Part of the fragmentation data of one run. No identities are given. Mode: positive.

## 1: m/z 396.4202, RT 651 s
172.171 [12]; 200.202 [5]; 396.421 [100]

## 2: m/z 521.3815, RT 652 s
95.086 [4]; 184.073 [4]; 243.161 [19]; 244.166 [4];
265.139 [5]; 383.316 [9]; 384.319 [6]; 411.352 [17];
412.352 [6]; 433.326 [6]; 519.339 [4]; 521.380 [100]

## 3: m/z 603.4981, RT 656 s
321.244 [13]; 322.244 [2]; 365.107 [3]; 548.407 [2];
601.536 [2]; 603.496 [100]

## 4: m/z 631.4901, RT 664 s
293.211 [6]; 355.280 [5]; 629.488 [4]; 629.563 [5];
631.492 [100]

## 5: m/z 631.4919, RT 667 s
319.222 [3]; 327.255 [2]; 355.288 [2]; 365.104 [8];
628.758 [4]; 629.090 [9]; 629.371 [5]; 629.554 [4];
629.762 [3]; 631.492 [100]

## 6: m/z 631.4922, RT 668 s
319.234 [2]; 365.108 [8]; 366.108 [3]; 628.418 [4];
628.508 [2]; 628.759 [6]; 629.096 [13]; 629.424 [4];
629.764 [4]; 631.491 [100]

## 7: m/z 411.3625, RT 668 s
97.067 [84]; 109.066 [100]; 411.359 [97]

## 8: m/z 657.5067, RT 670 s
303.230 [2]; 319.226 [2]; 365.104 [2]; 657.506 [100]

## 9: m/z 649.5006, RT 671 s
284.817 [4]; 293.210 [19]; 321.243 [5]; 339.289 [6];
355.287 [7]; 365.105 [19]; 419.272 [10]; 559.432 [14];
560.434 [5]; 561.436 [6]; 647.486 [100]; 647.757 [5];
649.500 [81]

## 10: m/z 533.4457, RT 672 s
185.043 [9]; 203.055 [16]; 363.794 [4]; 365.107 [66];
366.109 [11]; 381.800 [7]; 426.799 [8]; 531.389 [5];
531.488 [31]; 533.442 [100]

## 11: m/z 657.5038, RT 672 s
319.223 [18]; 320.228 [3]; 339.292 [7]; 365.098 [4];
375.256 [5]; 654.431 [3]; 657.504 [100]

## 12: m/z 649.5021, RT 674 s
185.043 [4]; 321.236 [7]; 323.256 [5]; 327.253 [4];
355.293 [6]; 365.107 [19]; 561.444 [9]; 608.417 [12];
609.418 [5]; 647.487 [44]; 647.744 [5]; 649.502 [100]

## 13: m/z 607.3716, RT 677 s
80.950 [23]; 82.947 [12]; 299.225 [6]; 321.199 [5];
365.102 [6]; 439.379 [9]; 549.414 [100]; 550.415 [36];
551.413 [6]; 605.406 [8]

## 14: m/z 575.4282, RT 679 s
271.192 [18]; 293.168 [7]; 365.131 [4]; 409.340 [4];
431.309 [5]; 465.397 [11]; 466.397 [6]; 487.377 [9];
575.429 [100]

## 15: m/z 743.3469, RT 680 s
263.238 [7]; 271.190 [6]; 293.174 [4]; 431.316 [6];
465.394 [4]; 466.402 [4]; 487.377 [5]; 575.430 [100];
576.433 [37]; 577.437 [5]; 599.502 [39]; 600.506 [26];
601.506 [4]

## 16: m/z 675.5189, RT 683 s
203.058 [4]; 319.226 [7]; 321.239 [7]; 337.313 [4];
356.284 [4]; 365.103 [8]; 383.315 [5]; 419.274 [5];
447.316 [4]; 560.498 [5]; 585.451 [5]; 587.464 [10];
673.499 [44]; 675.517 [100]

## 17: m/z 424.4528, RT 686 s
185.041 [7]; 200.202 [11]; 203.053 [13]; 256.263 [4];
365.106 [26]; 366.113 [4]; 424.450 [100]

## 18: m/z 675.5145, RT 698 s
293.210 [10]; 321.235 [4]; 323.254 [4]; 355.279 [4];
381.300 [3]; 383.322 [11]; 419.273 [9]; 587.468 [9];
589.464 [4]; 673.492 [6]; 675.519 [100]

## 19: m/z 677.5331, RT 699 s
293.210 [14]; 365.103 [4]; 383.317 [5]; 419.276 [8];
421.291 [7]; 567.494 [5]; 587.473 [7]; 589.480 [8];
675.516 [100]; 677.533 [97]

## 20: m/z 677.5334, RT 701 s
295.227 [3]; 311.255 [2]; 355.284 [2]; 383.321 [6];
419.274 [4]; 421.296 [6]; 549.495 [3]; 589.487 [6];
590.482 [3]; 675.519 [32]; 677.536 [100]

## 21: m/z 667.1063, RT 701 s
365.107 [15]; 533.325 [7]; 667.106 [100]

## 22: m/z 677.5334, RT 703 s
589.479 [7]; 590.479 [6]; 675.519 [33]; 677.535 [100]

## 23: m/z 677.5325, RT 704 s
295.226 [8]; 355.292 [4]; 365.114 [7]; 381.317 [5];
383.313 [6]; 409.328 [5]; 421.292 [6]; 449.326 [4];
452.788 [4]; 589.482 [11]; 590.490 [7]; 675.518 [49];
677.532 [100]

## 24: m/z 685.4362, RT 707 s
685.436 [100]

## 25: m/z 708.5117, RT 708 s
365.105 [8]; 439.206 [10]; 495.266 [59]; 496.278 [15];
551.328 [100]; 552.337 [38]; 553.336 [8]; 577.443 [16];
607.389 [99]; 608.395 [50]; 609.403 [11]; 663.454 [90];
664.461 [46]; 705.563 [10]

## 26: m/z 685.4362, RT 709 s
685.436 [100]

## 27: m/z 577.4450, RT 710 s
155.144 [7]; 271.196 [4]; 299.221 [19]; 300.229 [7];
321.203 [6]; 327.253 [7]; 383.315 [8]; 467.416 [13];
468.410 [5]; 489.391 [7]; 575.421 [6]; 577.444 [100]

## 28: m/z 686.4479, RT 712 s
365.109 [7]; 452.289 [8]; 481.806 [3]; 563.476 [5];
671.108 [5]; 671.453 [3]; 683.434 [3]; 686.445 [100]

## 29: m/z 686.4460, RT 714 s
365.112 [5]; 452.797 [3]; 615.590 [4]; 670.780 [7];
671.461 [5]; 683.423 [4]; 684.449 [4]; 686.450 [100]

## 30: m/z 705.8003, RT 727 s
365.106 [11]; 641.514 [30]; 642.517 [14]; 649.505 [5];
690.462 [10]; 690.810 [6]; 691.135 [6]; 703.550 [23];
705.802 [100]

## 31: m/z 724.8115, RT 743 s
158.963 [8]; 365.111 [18]; 394.243 [11]; 475.285 [10];
533.331 [11]; 685.423 [13]; 686.447 [9]; 708.464 [9];
709.477 [10]; 709.810 [10]; 724.811 [100]

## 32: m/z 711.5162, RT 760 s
643.530 [100]; 644.534 [25]; 645.531 [13]

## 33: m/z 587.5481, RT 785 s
158.969 [1]; 203.048 [2]; 216.922 [3]; 365.104 [10];
587.549 [100]

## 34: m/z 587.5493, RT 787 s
158.963 [2]; 185.042 [1]; 203.051 [3]; 365.106 [13];
366.110 [2]; 587.549 [100]

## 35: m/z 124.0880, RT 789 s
83.062 [27]; 84.064 [4]; 107.062 [8]; 122.096 [5];
124.088 [100]

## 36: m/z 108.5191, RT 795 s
57.940 [63]; 72.941 [37]; 81.942 [16]; 87.004 [25];
88.007 [34]; 90.948 [45]; 96.011 [18]; 97.012 [76];
99.949 [100]; 101.949 [27]; 102.957 [19]; 106.016 [44]

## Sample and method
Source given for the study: food fermentation metagenome
Instrument: maXis
Sample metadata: method: C18 RP-UHPLC, positive mode, maXis Impact; material: complex; extract: ethanol; food item: belgium chocolate pudding
Project: GFOP - Food - Plate6 chocolate tea egg
